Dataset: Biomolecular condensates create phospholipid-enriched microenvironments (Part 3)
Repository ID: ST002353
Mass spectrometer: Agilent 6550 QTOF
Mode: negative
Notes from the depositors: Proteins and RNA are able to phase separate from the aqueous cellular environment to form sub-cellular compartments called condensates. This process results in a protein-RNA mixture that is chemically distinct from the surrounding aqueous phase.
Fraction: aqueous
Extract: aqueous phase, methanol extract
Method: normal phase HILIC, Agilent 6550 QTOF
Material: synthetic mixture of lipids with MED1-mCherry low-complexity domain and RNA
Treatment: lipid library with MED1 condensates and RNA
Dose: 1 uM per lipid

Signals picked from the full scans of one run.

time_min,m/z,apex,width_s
2.69,469.136,3.3e4,15
2.71,427.030,3.1e4,13
2.73,135.030,3.7e4,5
2.73,202.998,3.6e4,4
2.73,665.354,2.7e4,23
2.75,235.002,3.7e4,30
2.75,170.992,2.4e4,15
2.76,255.088,3.2e4,5
2.78,119.035,3.0e4,6
2.78,132.954,2.3e4,11
2.79,919.228,3.0e4,5
2.79,607.149,2.5e4,4
2.81,335.037,2.6e4,7
2.83,72.993,3.0e4,55
2.83,253.000,2.7e4,13
2.84,252.015,2.8e4,30
2.89,480.056,3.0e4,10
2.91,535.058,2.8e4,7
2.93,100.004,2.5e4,24
2.93,158.939,2.4e4,20
2.94,242.977,3.1e4,6
2.96,249.977,3.4e4,131
3.03,393.011,3.4e4,59
3.03,389.014,3.0e4,46
3.06,335.047,2.5e4,14
3.12,130.993,2.8e4,49
3.17,119.035,3.0e4,9
3.21,227.202,2.6e4,12
3.29,168.988,2.8e4,37
3.29,130.945,2.5e4,17
3.34,332.174,2.9e4,52
3.36,118.993,3.2e4,116
3.41,215.060,3.1e4,6
3.49,130.993,2.5e4,4
3.54,335.043,3.8e4,25
3.54,149.046,2.7e4,4
3.59,232.980,3.1e4,8
3.87,445.074,2.8e4,14
3.89,188.983,2.8e4,19
4.00,72.993,2.5e4,9
4.05,114.934,3.2e4,14
4.10,188.983,2.6e4,7
4.20,170.083,2.7e4,8
4.51,187.073,3.2e4,104
4.53,170.083,2.5e4,12
4.66,393.011,2.8e4,89
4.91,379.252,2.5e4,11
5.13,249.977,2.5e4,12
5.14,188.982,3.5e4,344
5.31,379.252,2.9e4,43
5.33,351.221,3.1e4,66
5.52,445.075,3.2e4,12
5.56,182.996,2.5e4,7
5.62,290.099,3.6e4,159
5.62,417.070,2.6e4,27
5.64,170.991,2.7e4,45
5.74,405.026,3.7e4,56
6.14,351.221,2.4e4,8
6.25,336.049,2.7e4,12
6.37,417.071,2.7e4,49
7.16,649.118,3.8e4,20
7.18,73.040,2.5e4,4
7.38,147.030,3.4e4,8
7.58,171.139,2.5e4,7
7.66,146.010,3.2e4,7
7.67,143.073,2.5e4,4
7.71,941.209,3.5e4,56
7.71,161.045,3.4e4,5
7.77,370.060,3.0e4,53
7.81,174.938,3.3e4,37
7.86,188.019,3.3e4,11
7.86,187.097,3.0e4,5
7.87,192.088,3.7e4,7
7.89,248.082,2.9e4,25
7.91,447.035,2.2e4,33
7.96,356.009,2.3e4,8
8.04,156.030,2.2e4,13
8.04,163.024,2.2e4,27
8.05,130.051,2.7e4,11
8.07,44.997,2.4e4,76
8.07,193.036,1.9e4,12
8.09,168.991,2.0e4,75
8.12,281.248,2.6e4,63
8.12,305.997,1.4e4,10
8.15,191.056,1.3e4,5
8.17,327.032,1.6e4,52
8.19,182.996,1.5e4,23
8.20,649.116,2.6e4,32
8.20,302.996,1.4e4,7
8.22,71.014,2.5e4,12
8.24,89.024,2.9e4,16
8.24,264.967,2.6e4,9
8.24,308.996,2.3e4,9
8.24,314.927,1.2e4,64
8.27,225.010,2.4e4,13
8.29,136.994,1.6e4,66
8.29,270.991,1.3e4,10
8.30,209.014,3.2e4,13
8.30,60.993,2.7e4,14
8.30,187.097,1.9e4,28
